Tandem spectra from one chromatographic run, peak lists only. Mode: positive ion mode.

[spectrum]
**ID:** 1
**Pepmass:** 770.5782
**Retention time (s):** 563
n              Product m/z    RA
--------------------------------------------
1              572.495        44
2              420.351        64
3              402.344        24
4              388.233        34
5              300.290        36
6              291.232        34
7              290.245        100
8              217.106        29
9              185.130        34
10             184.075        48

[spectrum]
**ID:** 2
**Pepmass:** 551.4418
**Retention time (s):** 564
n              Product m/z    RA
--------------------------------------------
1              468.389        47
2              467.386        86
3              439.317        34
4              356.263        29
5              355.261        86
6              337.249        33
7              309.255        29
8              243.132        60
9              225.125        100
10             197.126        27

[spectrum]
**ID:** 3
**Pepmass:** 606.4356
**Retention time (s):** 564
n              Product m/z    RA
--------------------------------------------
1              606.435        34
2              435.291        15
3              434.290        44
4              336.179        67
5              322.163        64
6              277.162        19
7              276.158        100
8              258.147        68
9              235.131        25
10             217.123        33

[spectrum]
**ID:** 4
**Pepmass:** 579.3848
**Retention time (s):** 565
n              Product m/z    RA
--------------------------------------------
1              579.384        100
2              577.377        25
3              467.253        14
4              465.245        11
5              434.231        4
6              271.120        4
7              240.239        4
8              239.252        4
9              213.162        5
10             211.093        4

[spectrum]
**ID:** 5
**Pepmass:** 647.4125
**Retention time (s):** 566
n              Product m/z    RA
--------------------------------------------
1              647.413        100
2              588.404        9
3              587.393        25
4              538.332        17
5              535.303        11
6              475.267        9
7              281.139        16
8              263.129        19
9              235.136        30
10             185.131        9

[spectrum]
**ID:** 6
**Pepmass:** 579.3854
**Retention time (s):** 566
n              Product m/z    RA
--------------------------------------------
1              579.385        100
2              577.370        27
3              468.265        6
4              467.258        11
5              465.246        9
6              397.104        5
7              377.204        5
8              292.219        7
9              191.107        5
10             189.127        5

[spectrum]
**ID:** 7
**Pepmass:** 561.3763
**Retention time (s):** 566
n              Product m/z    RA
--------------------------------------------
1              561.380        100
2              559.475        9
3              558.437        24
4              474.359        7
5              449.251        12
6              299.310        7
7              290.242        8
8              270.279        7
9              237.112        39
10             196.069        7

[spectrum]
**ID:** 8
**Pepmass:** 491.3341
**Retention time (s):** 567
n              Product m/z    RA
--------------------------------------------
1              491.333        100
2              489.368        9
3              488.484        10
4              458.329        8
5              420.268        9
6              380.211        9
7              379.211        43
8              267.085        16
9              239.173        10
10             226.111        9

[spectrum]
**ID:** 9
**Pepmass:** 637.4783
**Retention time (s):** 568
n              Product m/z    RA
--------------------------------------------
1              577.457        48
2              553.414        51
3              465.328        68
4              423.287        78
5              381.273        83
6              363.268        56
7              353.207        73
8              269.149        100
9              251.137        54
10             223.143        87

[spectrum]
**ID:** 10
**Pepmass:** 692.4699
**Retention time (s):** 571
n              Product m/z    RA
--------------------------------------------
1              692.467        100
2              690.481        10
3              633.452        25
4              632.447        68
5              611.471        17
6              610.466        24
7              559.368        10
8              423.360        27
9              353.235        11
10             302.163        10

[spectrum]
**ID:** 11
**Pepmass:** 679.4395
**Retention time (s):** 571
n              Product m/z    RA
--------------------------------------------
1              679.438        100
2              677.424        26
3              620.422        7
4              619.419        11
5              567.318        15
6              509.383        13
7              507.302        8
8              399.232        6
9              257.102        8
10             239.094        27

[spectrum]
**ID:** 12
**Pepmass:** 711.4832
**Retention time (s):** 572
n              Product m/z    RA
--------------------------------------------
1              665.478        27
2              619.469        46
3              343.226        24
4              326.219        26
5              325.217        52
6              297.223        30
7              263.253        24
8              262.253        100
9              259.242        35
10             177.163        27

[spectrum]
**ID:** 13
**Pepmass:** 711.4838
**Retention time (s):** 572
n              Product m/z    RA
--------------------------------------------
1              708.476        42
2              665.467        43
3              647.464        33
4              619.467        43
5              601.455        36
6              343.226        25
7              325.218        35
8              297.219        33
9              262.249        100
10             259.242        59

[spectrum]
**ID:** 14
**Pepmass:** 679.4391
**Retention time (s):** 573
n              Product m/z    RA
--------------------------------------------
1              679.437        100
2              677.495        11
3              677.426        27
4              676.486        10
5              619.414        15
6              257.101        18
7              239.092        44
8              237.078        23
9              221.081        15
10             211.096        10

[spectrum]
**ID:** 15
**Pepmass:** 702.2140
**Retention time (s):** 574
n              Product m/z    RA
--------------------------------------------
1              360.028        16
2              359.029        37
3              356.071        29
4              355.070        100
5              341.018        22
6              299.059        32
7              285.011        23
8              281.052        20
9              225.042        20
10             223.064        23

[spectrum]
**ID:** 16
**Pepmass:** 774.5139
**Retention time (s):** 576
n              Product m/z    RA
--------------------------------------------
1              774.511        100
2              772.496        11
3              715.500        5
4              714.494        11
5              712.483        3
6              662.387        3
7              493.385        3
8              334.165        12
9              288.161        3
10             184.071        6

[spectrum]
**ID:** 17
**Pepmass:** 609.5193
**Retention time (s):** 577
n              Product m/z    RA
--------------------------------------------
1              609.520        47
2              591.507        93
3              573.503        59
4              556.489        24
5              555.485        49
6              380.296        24
7              379.295        100
8              361.288        78
9              323.168        30
10             322.167        36

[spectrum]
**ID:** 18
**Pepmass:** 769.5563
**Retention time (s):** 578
n              Product m/z    RA
--------------------------------------------
1              767.510        12
2              408.237        21
3              352.175        55
4              335.165        13
5              334.165        100
6              332.151        20
7              316.158        15
8              306.171        19
9              288.165        17
10             184.072        14

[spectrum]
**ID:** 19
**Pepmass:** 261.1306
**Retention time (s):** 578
n              Product m/z    RA
--------------------------------------------
1              261.130        100
2              259.149        6
3              229.859        12
4              220.169        10
5              219.121        10

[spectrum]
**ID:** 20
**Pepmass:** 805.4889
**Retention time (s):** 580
n              Product m/z    RA
--------------------------------------------
1              803.541        22
2              731.413        18
3              619.284        15
4              564.235        14
5              563.231        19
6              528.303        15
7              527.301        63
8              471.238        82
9              416.178        23
10             415.174        100

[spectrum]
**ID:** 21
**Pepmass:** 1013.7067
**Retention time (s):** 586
n              Product m/z    RA
--------------------------------------------
1              666.478        63
2              665.481        100
3              619.476        25
4              605.457        54
5              560.455        35
6              559.449        71
7              477.373        36
8              303.229        64
9              269.223        24
10             259.238        26

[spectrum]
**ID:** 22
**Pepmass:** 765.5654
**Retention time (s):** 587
n              Product m/z    RA
--------------------------------------------
1              763.556        30
2              706.555        24
3              705.536        55
4              421.257        38
5              389.207        100
6              361.210        37
7              345.216        31
8              343.202        26
9              317.220        50
10             305.155        43

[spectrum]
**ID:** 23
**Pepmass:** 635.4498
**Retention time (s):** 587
n              Product m/z    RA
--------------------------------------------
1              635.450        100
2              633.574        10
3              633.422        36
4              614.411        11
5              550.269        12
6              523.331        18
7              436.314        10
8              411.202        11
9              391.190        14
10             219.173        12

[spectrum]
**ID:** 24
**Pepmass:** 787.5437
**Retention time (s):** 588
n              Product m/z    RA
--------------------------------------------
1              787.543        100
2              783.548        6
3              728.529        33
4              727.523        60
5              706.542        7
6              705.540        14
7              675.418        7
8              346.175        7
9              339.100        7
10             184.075        8

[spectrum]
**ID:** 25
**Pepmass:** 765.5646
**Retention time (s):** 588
n              Product m/z    RA
--------------------------------------------
1              706.542        45
2              705.537        39
3              519.356        37
4              491.352        40
5              477.295        41
6              435.286        42
7              389.207        56
8              345.215        93
9              317.222        45
10             305.152        100

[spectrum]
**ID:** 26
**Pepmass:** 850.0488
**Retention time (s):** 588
n              Product m/z    RA
--------------------------------------------
1              847.569        14
2              846.617        15
3              809.004        36
4              808.002        100
5              792.579        11
6              791.590        18
7              463.298        10
8              461.305        9
9              433.234        12
10             415.225        24

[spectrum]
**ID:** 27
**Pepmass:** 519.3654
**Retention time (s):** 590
n              Product m/z    RA
--------------------------------------------
1              519.363        100
2              517.493        12
3              459.333        11
4              408.247        12
5              407.239        63
6              363.170        16
7              307.106        13
8              295.117        13
9              247.100        9
10             175.096        11

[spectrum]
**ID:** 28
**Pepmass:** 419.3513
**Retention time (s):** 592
n              Product m/z    RA
--------------------------------------------
1              419.355        100
2              417.321        26
3              399.313        15
4              335.256        19
5              325.251        14
6              318.200        14
7              259.161        17
8              205.198        16
9              203.137        20
10             193.091        17

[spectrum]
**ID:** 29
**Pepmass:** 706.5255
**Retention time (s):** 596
n              Product m/z    RA
--------------------------------------------
1              706.524        100
2              704.509        17
3              703.503        16
4              702.506        18
5              596.422        15
6              595.404        17
7              594.397        67
8              482.275        17
9              436.267        19
10             355.070        14

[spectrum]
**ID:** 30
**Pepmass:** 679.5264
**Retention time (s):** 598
n              Product m/z    RA
--------------------------------------------
1              679.522        23
2              596.466        9
3              595.466        24
4              466.335        15
5              465.334        52
6              391.260        17
7              363.262        11
8              353.209        11
9              336.200        14
10             335.197        100

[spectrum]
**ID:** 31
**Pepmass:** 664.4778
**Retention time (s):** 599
n              Product m/z    RA
--------------------------------------------
1              664.481        100
2              553.356        27
3              552.350        29
4              509.365        17
5              508.358        34
6              492.327        14
7              440.226        23
8              422.215        17
9              280.154        15
10             234.150        10

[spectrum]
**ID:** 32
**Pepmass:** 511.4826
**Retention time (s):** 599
n              Product m/z    RA
--------------------------------------------
1              476.441        16
2              469.356        14
3              458.426        21
4              433.448        22
5              432.467        14
6              420.379        17
7              415.428        100
8              315.191        14
9              250.183        14
10             180.179        15

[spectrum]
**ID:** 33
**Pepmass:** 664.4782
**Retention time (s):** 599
n              Product m/z    RA
--------------------------------------------
1              664.475        100
2              554.375        11
3              553.354        16
4              552.350        74
5              493.326        12
6              492.332        28
7              441.233        9
8              440.230        34
9              387.124        9
10             380.200        11

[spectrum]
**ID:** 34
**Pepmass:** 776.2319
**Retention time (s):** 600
n              Product m/z    RA
--------------------------------------------
1              429.088        22
2              371.102        20
3              359.029        34
4              357.067        24
5              356.070        39
6              355.071        100
7              299.063        52
8              285.011        25
9              225.046        13
10             223.064        34

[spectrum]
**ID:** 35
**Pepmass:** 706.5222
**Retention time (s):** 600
n              Product m/z    RA
--------------------------------------------
1              706.525        100
2              666.626        24
3              595.406        27
4              594.394        77
5              550.411        40
6              438.291        25
7              308.149        26
8              283.283        49
9              237.103        28
10             177.090        48

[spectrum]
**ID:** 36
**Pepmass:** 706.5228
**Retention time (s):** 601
n              Product m/z    RA
--------------------------------------------
1              706.522        100
2              595.421        11
3              594.398        39
4              550.412        23
5              482.269        9
6              438.287        14
7              324.156        8
8              283.283        15
9              282.281        10
10             194.120        9

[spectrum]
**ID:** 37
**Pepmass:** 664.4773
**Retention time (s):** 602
n              Product m/z    RA
--------------------------------------------
1              664.477        100
2              662.494        7
3              554.363        7
4              553.352        25
5              552.353        59
6              493.335        8
7              492.332        9
8              440.228        13
9              380.204        14
10             278.137        11

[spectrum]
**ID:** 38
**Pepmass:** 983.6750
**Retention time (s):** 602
n              Product m/z    RA
--------------------------------------------
1              981.695        24
2              980.586        19
3              928.604        22
4              562.334        21
5              506.267        25
6              487.251        20
7              450.211        40
8              432.198        100
9              364.143        19
10             340.188        24

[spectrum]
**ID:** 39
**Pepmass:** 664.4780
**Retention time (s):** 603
n              Product m/z    RA
--------------------------------------------
1              664.477        100
2              662.495        14
3              554.358        6
4              553.358        14
5              552.353        62
6              493.335        6
7              492.326        11
8              440.226        15
9              380.204        8
10             278.142        7

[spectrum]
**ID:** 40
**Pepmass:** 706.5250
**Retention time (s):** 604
n              Product m/z    RA
--------------------------------------------
1              706.524        100
2              595.400        14
3              594.399        55
4              548.397        7
5              483.276        7
6              482.274        15
7              436.270        6
8              352.137        8
9              306.130        11
10             265.271        8

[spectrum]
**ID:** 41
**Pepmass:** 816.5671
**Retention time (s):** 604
n              Product m/z    RA
--------------------------------------------
1              816.556        100
2              815.020        7
3              814.537        27
4              813.625        6
5              813.573        6
6              760.541        7
7              533.422        10
8              284.117        6
9              283.118        22
10             281.098        7

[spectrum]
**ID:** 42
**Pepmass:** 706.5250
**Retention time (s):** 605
n              Product m/z    RA
--------------------------------------------
1              706.526        100
2              595.403        23
3              594.402        56
4              550.409        5
5              483.282        8
6              482.278        17
7              438.289        6
8              370.149        7
9              324.141        6
10             306.132        18

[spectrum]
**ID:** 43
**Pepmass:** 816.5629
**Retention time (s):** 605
n              Product m/z    RA
--------------------------------------------
1              816.555        100
2              815.045        6
3              814.547        22
4              756.540        16
5              704.433        8
6              533.416        9
7              380.168        7
8              284.124        8
9              283.116        13
10             265.103        7

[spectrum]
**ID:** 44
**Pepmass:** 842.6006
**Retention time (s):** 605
n              Product m/z    RA
--------------------------------------------
1              839.629        62
2              715.616        58
3              638.489        57
4              622.423        67
5              621.433        56
6              447.294        62
7              413.196        61
8              407.302        64
9              389.254        93
10             273.197        100

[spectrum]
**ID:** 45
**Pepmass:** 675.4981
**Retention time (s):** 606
n              Product m/z    RA
--------------------------------------------
1              595.466        25
2              521.388        23
3              465.340        18
4              397.159        20
5              391.261        54
6              337.231        53
7              309.207        34
8              279.135        27
9              265.174        50
10             177.087        100

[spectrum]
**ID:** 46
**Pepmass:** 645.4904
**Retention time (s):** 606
n              Product m/z    RA
--------------------------------------------
1              469.347        18
2              378.231        13
3              337.234        43
4              310.206        11
5              309.202        36
6              286.146        18
7              266.182        10
8              265.175        53
9              193.121        47
10             177.088        100

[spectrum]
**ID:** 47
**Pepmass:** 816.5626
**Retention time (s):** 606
n              Product m/z    RA
--------------------------------------------
1              816.561        100
2              815.033        8
3              814.536        19
4              756.535        9
5              701.491        4
6              363.163        9
7              325.126        3
8              283.117        25
9              265.108        5
10             237.115        4

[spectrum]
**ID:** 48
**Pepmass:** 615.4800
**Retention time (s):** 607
n              Product m/z    RA
--------------------------------------------
1              497.379        7
2              470.354        12
3              469.352        25
4              338.234        10
5              337.235        77
6              310.205        8
7              309.204        37
8              194.118        8
9              193.119        71
10             177.088        100

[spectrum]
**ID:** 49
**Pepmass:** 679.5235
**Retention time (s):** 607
n              Product m/z    RA
--------------------------------------------
1              679.520        58
2              595.469        46
3              465.330        52
4              410.271        28
5              409.272        23
6              392.265        23
7              391.257        100
8              335.197        47
9              307.196        22
10             279.132        50

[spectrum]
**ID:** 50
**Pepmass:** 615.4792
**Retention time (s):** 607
n              Product m/z    RA
--------------------------------------------
1              497.383        12
2              470.355        10
3              469.346        39
4              353.271        9
5              338.242        14
6              337.232        59
7              309.202        40
8              193.119        86
9              178.092        17
10             177.089        100

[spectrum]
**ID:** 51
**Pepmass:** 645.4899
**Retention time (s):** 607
n              Product m/z    RA
--------------------------------------------
1              469.345        18
2              406.226        24
3              378.226        65
4              337.233        85
5              309.205        75
6              304.156        29
7              286.139        41
8              265.176        25
9              193.120        53
10             177.087        100

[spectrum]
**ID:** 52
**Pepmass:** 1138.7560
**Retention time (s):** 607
n              Product m/z    RA
--------------------------------------------
1              841.415        39
2              786.359        45
3              785.350        92
4              732.413        44
5              731.415        93
6              730.293        47
7              729.288        100
8              676.351        45
9              675.352        79
10             563.233        44

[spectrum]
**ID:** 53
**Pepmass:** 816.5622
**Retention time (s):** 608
n              Product m/z    RA
--------------------------------------------
1              816.560        100
2              814.550        18
3              756.535        10
4              533.433        6
5              380.171        9
6              362.160        11
7              323.111        7
8              284.118        13
9              283.118        24
10             265.111        8

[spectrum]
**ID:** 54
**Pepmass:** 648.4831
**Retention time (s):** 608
n              Product m/z    RA
--------------------------------------------
1              407.227        30
2              406.218        33
3              378.224        100
4              337.232        27
5              309.200        31
6              304.155        51
7              287.146        31
8              286.145        95
9              245.114        34
10             177.087        51

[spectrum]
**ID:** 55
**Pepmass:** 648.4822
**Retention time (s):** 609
n              Product m/z    RA
--------------------------------------------
1              406.222        39
2              379.232        22
3              378.227        100
4              350.160        24
5              332.220        20
6              322.167        36
7              304.154        53
8              286.143        84
9              245.115        28
10             190.122        35

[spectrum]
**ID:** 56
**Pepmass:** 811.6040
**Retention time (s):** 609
n              Product m/z    RA
--------------------------------------------
1              756.530        14
2              436.230        21
3              380.169        55
4              378.147        16
5              363.164        16
6              362.159        100
7              360.141        21
8              334.162        21
9              318.175        18
10             316.157        15

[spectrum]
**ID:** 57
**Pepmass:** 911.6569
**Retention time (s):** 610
n              Product m/z    RA
--------------------------------------------
1              783.605        14
2              601.509        16
3              578.518        17
4              577.515        28
5              575.499        14
6              396.204        11
7              379.192        42
8              378.189        100
9              360.180        43
10             332.181        20

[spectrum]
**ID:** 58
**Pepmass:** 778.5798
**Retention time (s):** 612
n              Product m/z    RA
--------------------------------------------
1              778.581        100
2              776.535        2
3              775.534        3
4              719.563        1
5              715.535        1
6              693.987        1
7              603.527        1
8              187.158        1
9              185.039        1
10             184.071        1

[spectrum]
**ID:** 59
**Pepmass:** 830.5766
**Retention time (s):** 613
n              Product m/z    RA
--------------------------------------------
1              830.574        100
2              828.554        7
3              770.556        10
4              658.424        4
5              650.576        8
6              336.168        3
7              335.170        6
8              334.160        11
9              307.175        5
10             252.135        3

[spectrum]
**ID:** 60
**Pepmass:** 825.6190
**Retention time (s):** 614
n              Product m/z    RA
--------------------------------------------
1              821.529        6
2              480.338        5
3              352.175        15
4              336.167        4
5              335.169        20
6              334.165        100
7              332.148        15
8              306.170        13
9              288.159        10
10             260.165        4

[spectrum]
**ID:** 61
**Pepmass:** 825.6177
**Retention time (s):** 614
n              Product m/z    RA
--------------------------------------------
1              770.553        6
2              768.530        10
3              352.176        24
4              350.156        8
5              335.168        21
6              334.165        100
7              332.148        17
8              306.171        15
9              304.155        5
10             288.157        13

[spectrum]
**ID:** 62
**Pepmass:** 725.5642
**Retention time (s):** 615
n              Product m/z    RA
--------------------------------------------
1              313.147        14
2              312.144        34
3              295.136        33
4              294.132        100
5              290.138        13
6              276.122        12
7              266.137        25
8              248.126        27
9              244.133        15
10             237.077        19

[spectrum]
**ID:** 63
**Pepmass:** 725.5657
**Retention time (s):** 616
n              Product m/z    RA
--------------------------------------------
1              336.148        8
2              312.140        16
3              309.151        9
4              308.146        11
5              295.137        21
6              294.135        100
7              290.139        14
8              250.137        9
9              248.128        12
10             220.133        9

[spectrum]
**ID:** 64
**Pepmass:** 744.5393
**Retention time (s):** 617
n              Product m/z    RA
--------------------------------------------
1              744.541        100
2              742.520        22
3              632.414        15
4              630.404        3
5              605.557        3
6              309.155        6
7              308.147        7
8              263.143        3
9              253.113        3
10             251.106        3

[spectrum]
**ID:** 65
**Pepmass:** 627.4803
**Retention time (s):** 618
n              Product m/z    RA
--------------------------------------------
1              483.365        9
2              353.271        10
3              337.233        10
4              253.079        10
5              214.080        20
6              213.077        100
7              209.082        11
8              195.065        30
9              183.066        9
10             177.090        13

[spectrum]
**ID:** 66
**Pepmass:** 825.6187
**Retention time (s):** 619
n              Product m/z    RA
--------------------------------------------
1              353.180        17
2              352.175        73
3              335.167        14
4              334.165        100
5              332.152        5
6              316.154        13
7              306.171        15
8              288.160        13
9              270.150        5
10             260.163        5

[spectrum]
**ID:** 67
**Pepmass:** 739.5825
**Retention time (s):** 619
n              Product m/z    RA
--------------------------------------------
1              309.152        16
2              308.149        100
3              307.135        14
4              306.131        28
5              290.136        21
6              288.120        10
7              280.152        11
8              263.142        9
9              251.090        13
10             234.147        15

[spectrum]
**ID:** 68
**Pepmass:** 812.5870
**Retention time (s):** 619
n              Product m/z    RA
--------------------------------------------
1              753.564        46
2              752.566        92
3              580.428        48
4              539.376        47
5              538.371        100
6              426.249        49
7              366.227        26
8              338.229        25
9              334.169        42
10             254.105        34

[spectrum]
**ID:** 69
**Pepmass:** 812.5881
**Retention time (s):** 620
n              Product m/z    RA
--------------------------------------------
1              753.563        39
2              752.571        86
3              580.416        47
4              539.375        34
5              538.372        100
6              426.247        79
7              366.228        49
8              338.156        33
9              334.165        33
10             254.098        34

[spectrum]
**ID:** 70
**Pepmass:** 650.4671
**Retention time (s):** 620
n              Product m/z    RA
--------------------------------------------
1              650.469        100
2              648.452        31
3              647.452        65
4              590.446        23
5              589.444        80
6              537.338        41
7              536.327        21
8              535.326        27
9              477.317        36
10             213.075        79

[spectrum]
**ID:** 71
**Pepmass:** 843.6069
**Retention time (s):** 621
n              Product m/z    RA
--------------------------------------------
1              843.606        100
2              841.635        5
3              784.585        21
4              783.586        29
5              761.606        4
6              453.304        5
7              415.186        4
8              395.375        4
9              383.274        4
10             217.103        20

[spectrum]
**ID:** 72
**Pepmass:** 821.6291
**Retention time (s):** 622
n              Product m/z    RA
--------------------------------------------
1              565.425        22
2              390.213        25
3              389.206        100
4              361.209        29
5              352.174        28
6              350.157        22
7              334.166        76
8              332.148        25
9              317.223        49
10             315.205        26

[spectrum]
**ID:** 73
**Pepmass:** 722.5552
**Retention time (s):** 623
n              Product m/z    RA
--------------------------------------------
1              452.333        18
2              309.152        19
3              308.149        100
4              290.139        28
5              288.119        14
6              280.153        35
7              262.140        39
8              251.088        23
9              244.133        25
10             216.140        18

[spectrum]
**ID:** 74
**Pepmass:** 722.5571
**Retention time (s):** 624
n              Product m/z    RA
--------------------------------------------
1              309.154        26
2              308.150        100
3              290.136        56
4              288.122        15
5              280.153        16
6              262.144        44
7              251.092        36
8              244.136        12
9              234.147        24
10             216.141        13

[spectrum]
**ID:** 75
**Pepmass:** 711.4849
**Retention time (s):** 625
n              Product m/z    RA
--------------------------------------------
1              665.470        37
2              652.516        24
3              601.467        30
4              433.310        73
5              377.318        100
6              341.209        27
7              325.219        35
8              294.128        26
9              191.181        27
10             177.160        26

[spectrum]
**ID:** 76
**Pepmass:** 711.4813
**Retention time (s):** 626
n              Product m/z    RA
--------------------------------------------
1              666.470        17
2              665.489        18
3              619.469        38
4              433.306        27
5              394.322        22
6              378.318        39
7              377.317        100
8              259.242        39
9              253.196        22
10             229.159        22

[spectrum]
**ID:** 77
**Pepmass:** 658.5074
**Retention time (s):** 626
n              Product m/z    RA
--------------------------------------------
1              658.502        100
2              656.487        37
3              549.344        4
4              547.375        6
5              546.374        22
6              545.358        8
7              544.357        17
8              434.250        3
9              432.242        3
10             225.078        5

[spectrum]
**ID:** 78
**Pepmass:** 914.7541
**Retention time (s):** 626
n              Product m/z    RA
--------------------------------------------
1              914.755        36
2              912.638        29
3              911.635        32
4              895.738        19
5              784.615        39
6              783.608        100
7              771.603        22
8              658.505        24
9              639.286        31
10             415.225        18

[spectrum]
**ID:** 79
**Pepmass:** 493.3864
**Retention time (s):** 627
n              Product m/z    RA
--------------------------------------------
1              493.384        100
2              462.460        8
3              448.452        7
4              383.275        10
5              382.265        46
6              381.263        97
7              366.371        6
8              270.135        14
9              269.133        30
10             241.230        6

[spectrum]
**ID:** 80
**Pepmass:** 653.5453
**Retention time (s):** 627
n              Product m/z    RA
--------------------------------------------
1              544.362        21
2              282.135        21
3              280.118        16
4              265.126        13
5              264.123        100
6              263.111        12
7              262.107        69
8              236.127        16
9              220.098        20
10             192.139        32

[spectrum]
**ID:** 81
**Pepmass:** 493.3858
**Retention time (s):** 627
n              Product m/z    RA
--------------------------------------------
1              493.387        80
2              382.263        27
3              381.261        100
4              270.142        7
5              269.135        32

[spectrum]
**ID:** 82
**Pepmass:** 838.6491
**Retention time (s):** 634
n              Product m/z    RA
--------------------------------------------
1              761.601        58
2              607.426        55
3              565.424        29
4              547.412        42
5              495.300        40
6              477.299        28
7              449.303        28
8              435.284        100
9              323.158        50
10             305.149        46

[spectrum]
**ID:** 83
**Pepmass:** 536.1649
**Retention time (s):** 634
n              Product m/z    RA
--------------------------------------------
1              415.032        18
2              359.029        10
3              344.977        24
4              341.016        11
5              326.963        12
6              301.057        12
7              300.062        22
8              299.062        100
9              281.050        33
10             239.092        11

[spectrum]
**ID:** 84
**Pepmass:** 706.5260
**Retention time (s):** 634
n              Product m/z    RA
--------------------------------------------
1              706.526        100
2              594.401        23
3              551.412        11
4              550.410        13
5              425.321        14
6              338.235        15
7              337.236        35
8              265.175        37
9              193.118        14
10             177.087        28

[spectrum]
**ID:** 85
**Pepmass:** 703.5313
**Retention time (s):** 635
n              Product m/z    RA
--------------------------------------------
1              594.397        22
2              550.405        10
3              425.323        28
4              353.262        13
5              338.238        14
6              337.234        84
7              266.175        12
8              265.178        100
9              193.120        38
10             177.088        85

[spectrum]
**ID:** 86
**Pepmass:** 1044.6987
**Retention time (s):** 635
n              Product m/z    RA
--------------------------------------------
1              1044.695       100
2              1042.675       13
3              984.673        3
4              506.268        5
5              451.220        3
6              434.214        3
7              433.203        5
8              432.208        13
9              383.125        3
10             283.087        3

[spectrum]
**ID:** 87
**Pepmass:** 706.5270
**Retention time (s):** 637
n              Product m/z    RA
--------------------------------------------
1              706.525        100
2              595.402        8
3              594.397        28
4              550.402        14
5              436.273        8
6              337.232        11
7              266.183        10
8              265.178        20
9              241.043        8
10             177.088        13

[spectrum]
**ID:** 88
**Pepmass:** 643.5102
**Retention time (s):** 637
n              Product m/z    RA
--------------------------------------------
1              498.383        13
2              497.378        44
3              353.270        13
4              338.240        9
5              337.235        100
6              265.174        13
7              194.125        17
8              193.119        74
9              178.089        11
10             177.088        95

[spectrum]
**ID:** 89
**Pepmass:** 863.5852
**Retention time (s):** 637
n              Product m/z    RA
--------------------------------------------
1              863.585        100
2              861.565        19
3              860.622        8
4              859.616        6
5              804.563        9
6              803.563        10
7              313.122        4
8              311.110        16
9              293.098        4
10             184.074        5

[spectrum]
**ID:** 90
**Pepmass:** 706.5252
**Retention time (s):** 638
n              Product m/z    RA
--------------------------------------------
1              706.528        100
2              703.520        11
3              595.399        28
4              594.397        76
5              550.407        12
6              418.256        8
7              266.181        9
8              265.174        18
9              199.150        9
10             177.085        9

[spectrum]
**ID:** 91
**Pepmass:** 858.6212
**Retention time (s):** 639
n              Product m/z    RA
--------------------------------------------
1              856.597        19
2              385.192        7
3              366.160        9
4              353.124        7
5              312.118        9
6              311.112        100
7              309.097        10
8              293.104        17
9              291.086        9
10             247.100        7

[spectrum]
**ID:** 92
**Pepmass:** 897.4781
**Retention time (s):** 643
n              Product m/z    RA
--------------------------------------------
1              767.354        10
2              711.288        15
3              676.359        29
4              675.353        48
5              620.292        31
6              619.285        68
7              564.268        10
8              564.228        39
9              563.228        100
10             415.174        14

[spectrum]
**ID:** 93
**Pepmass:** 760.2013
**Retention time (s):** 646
n              Product m/z    RA
--------------------------------------------
1              758.578        42
2              757.571        45
3              371.104        24
4              359.023        25
5              355.068        100
6              299.065        72
7              297.086        16
8              281.050        23
9              225.040        25
10             223.064        51

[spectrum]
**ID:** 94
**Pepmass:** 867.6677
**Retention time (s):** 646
n              Product m/z    RA
--------------------------------------------
1              593.274        29
2              533.244        20
3              380.171        57
4              378.152        18
5              363.170        24
6              362.160        100
7              360.148        21
8              334.165        29
9              316.149        20
10             290.176        16

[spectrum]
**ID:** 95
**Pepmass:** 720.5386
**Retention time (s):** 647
n              Product m/z    RA
--------------------------------------------
1              720.542        100
2              609.417        25
3              608.414        49
4              565.419        7
5              564.422        35
6              548.386        10
7              453.302        12
8              452.299        36
9              392.280        13
10             234.151        7

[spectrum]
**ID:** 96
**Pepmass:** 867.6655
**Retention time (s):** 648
n              Product m/z    RA
--------------------------------------------
1              593.275        45
2              592.262        18
3              436.233        19
4              381.171        15
5              380.169        65
6              363.160        21
7              362.160        100
8              360.149        13
9              334.165        17
10             316.154        11

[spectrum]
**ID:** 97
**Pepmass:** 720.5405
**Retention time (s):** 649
n              Product m/z    RA
--------------------------------------------
1              720.541        100
2              610.434        4
3              609.422        24
4              608.415        54
5              548.392        11
6              497.293        6
7              496.290        18
8              452.297        5
9              436.271        7
10             324.147        5

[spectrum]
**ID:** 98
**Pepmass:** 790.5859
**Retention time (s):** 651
n              Product m/z    RA
--------------------------------------------
1              790.575        100
2              787.600        11
3              786.585        10
4              678.454        11
5              618.432        17
6              603.532        11
7              506.304        14
8              493.379        10
9              376.172        14
10             348.178        10

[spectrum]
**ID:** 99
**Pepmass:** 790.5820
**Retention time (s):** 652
n              Product m/z    RA
--------------------------------------------
1              790.577        100
2              788.606        5
3              787.597        5
4              786.586        4
5              678.457        7
6              603.533        4
7              547.401        5
8              507.400        5
9              493.390        19
10             359.033        5

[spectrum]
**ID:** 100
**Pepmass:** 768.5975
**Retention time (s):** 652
n              Product m/z    RA
--------------------------------------------
1              498.334        16
2              480.333        100
3              443.296        14
4              424.270        60
5              369.206        20
6              351.205        17
7              350.194        98
8              267.086        33
9              265.070        17
10             210.075        15

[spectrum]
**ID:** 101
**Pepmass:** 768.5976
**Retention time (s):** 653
n              Product m/z    RA
--------------------------------------------
1              554.402        38
2              481.339        25
3              480.335        100
4              425.273        47
5              424.269        66
6              396.267        23
7              368.210        38
8              350.195        53
9              284.147        20
10             267.083        24

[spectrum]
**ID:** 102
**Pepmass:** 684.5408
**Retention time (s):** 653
n              Product m/z    RA
--------------------------------------------
1              295.117        11
2              257.066        12
3              242.079        10
4              240.064        20
5              239.055        100
6              221.112        8
7              221.045        62
8              213.077        9
9              195.064        24
10             193.048        9

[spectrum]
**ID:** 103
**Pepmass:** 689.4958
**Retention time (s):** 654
n              Product m/z    RA
--------------------------------------------
1              689.495        100
2              578.378        11
3              577.374        30
4              466.254        2
5              465.245        5
6              298.125        2
7              241.061        4
8              239.053        2
9              223.058        5
10             221.040        3

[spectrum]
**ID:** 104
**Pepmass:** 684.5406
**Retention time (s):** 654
n              Product m/z    RA
--------------------------------------------
1              295.119        11
2              241.071        6
3              240.055        14
4              239.054        100
5              221.043        34
6              195.065        6
7              193.049        6

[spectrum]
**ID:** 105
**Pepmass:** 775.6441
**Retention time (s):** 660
n              Product m/z    RA
--------------------------------------------
1              773.570        26
2              772.572        29
3              494.392        46
4              493.386        100
5              419.361        22
6              335.216        24
7              334.124        20
8              316.119        26
9              265.252        32
10             226.051        20

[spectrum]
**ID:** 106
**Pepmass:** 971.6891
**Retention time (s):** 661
n              Product m/z    RA
--------------------------------------------
1              971.687        100
2              969.156        6
3              968.699        10
4              913.667        11
5              912.676        18
6              911.677        12
7              891.687        6
8              890.687        8
9              434.207        7
10             349.136        7

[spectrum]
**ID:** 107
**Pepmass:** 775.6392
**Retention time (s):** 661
n              Product m/z    RA
--------------------------------------------
1              775.637        13
2              773.585        13
3              772.580        26
4              603.534        31
5              494.398        28
6              493.390        100
7              475.373        19
8              334.134        20
9              290.137        17
10             265.254        23

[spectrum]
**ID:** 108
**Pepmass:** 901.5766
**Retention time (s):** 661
n              Product m/z    RA
--------------------------------------------
1              901.582        42
2              625.299        12
3              624.283        16
4              623.287        40
5              622.290        15
6              618.516        12
7              609.278        14
8              593.271        14
9              592.262        35
10             591.259        100

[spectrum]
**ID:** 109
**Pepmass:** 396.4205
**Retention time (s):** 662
n              Product m/z    RA
--------------------------------------------
1              396.416        100
2              378.235        3
3              341.319        5
4              337.284        7
5              305.083        14
6              270.194        6
7              262.258        5
8              208.111        14

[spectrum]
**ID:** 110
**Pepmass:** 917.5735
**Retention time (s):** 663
n              Product m/z    RA
--------------------------------------------
1              917.578        100
2              914.680        13
3              675.283        16
4              640.286        34
5              639.280        90
6              601.520        20
7              590.249        20
8              589.238        29
9              580.265        21
10             579.264        23

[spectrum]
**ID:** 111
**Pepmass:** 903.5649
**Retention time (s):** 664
n              Product m/z    RA
--------------------------------------------
1              903.572        78
2              886.549        17
3              624.291        19
4              623.287        44
5              610.268        22
6              609.270        24
7              607.254        19
8              593.265        18
9              592.268        37
10             591.256        100

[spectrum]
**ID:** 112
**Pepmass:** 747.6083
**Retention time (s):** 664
n              Product m/z    RA
--------------------------------------------
1              747.611        100
2              745.639        7
3              745.545        13
4              744.669        6
5              744.527        6
6              507.062        5
7              476.385        5
8              426.437        6
9              353.226        6
10             287.242        6

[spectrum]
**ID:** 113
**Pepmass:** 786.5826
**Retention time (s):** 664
n              Product m/z    RA
--------------------------------------------
1              786.579        100
2              784.572        96
3              783.572        22
4              752.625        15
5              678.454        18
6              672.436        14
7              295.113        14
8              279.087        26
9              239.236        14
10             233.186        14

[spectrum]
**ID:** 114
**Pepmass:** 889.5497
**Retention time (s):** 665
n              Product m/z    RA
--------------------------------------------
1              887.654        30
2              887.573        37
3              886.656        83
4              885.648        66
5              615.497        30
6              615.262        70
7              594.278        33
8              593.279        73
9              592.268        26
10             539.239        100

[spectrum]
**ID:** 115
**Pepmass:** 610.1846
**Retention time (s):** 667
n              Product m/z    RA
--------------------------------------------
1              418.994        18
2              415.035        14
3              400.988        15
4              373.082        16
5              356.070        30
6              355.070        100
7              299.063        41
8              285.007        43
9              267.001        13
10             239.094        37

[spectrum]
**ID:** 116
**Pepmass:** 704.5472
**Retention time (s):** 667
n              Product m/z    RA
--------------------------------------------
1              704.551        24
2              463.286        24
3              462.283        53
4              434.295        52
5              350.158        50
6              322.165        74
7              304.153        69
8              286.143        100
9              245.115        27
10             190.126        27

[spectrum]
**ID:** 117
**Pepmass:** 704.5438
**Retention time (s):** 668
n              Product m/z    RA
--------------------------------------------
1              704.547        33
2              546.422        19
3              462.285        49
4              435.295        22
5              434.292        58
6              350.158        36
7              322.165        100
8              305.158        17
9              304.156        98
10             286.143        73

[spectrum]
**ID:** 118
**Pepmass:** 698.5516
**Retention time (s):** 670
n              Product m/z    RA
--------------------------------------------
1              639.503        29
2              325.195        21
3              309.131        18
4              296.183        21
5              253.070        100
6              235.061        26
7              225.077        20
8              209.081        39
9              183.104        16
10             181.084        18

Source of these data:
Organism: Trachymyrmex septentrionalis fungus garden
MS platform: maXis
Material: fungus garden
Method: C18 reversed phase, ESI, maXis Q-TOF
Extract: dichloromethane/methanol
Project: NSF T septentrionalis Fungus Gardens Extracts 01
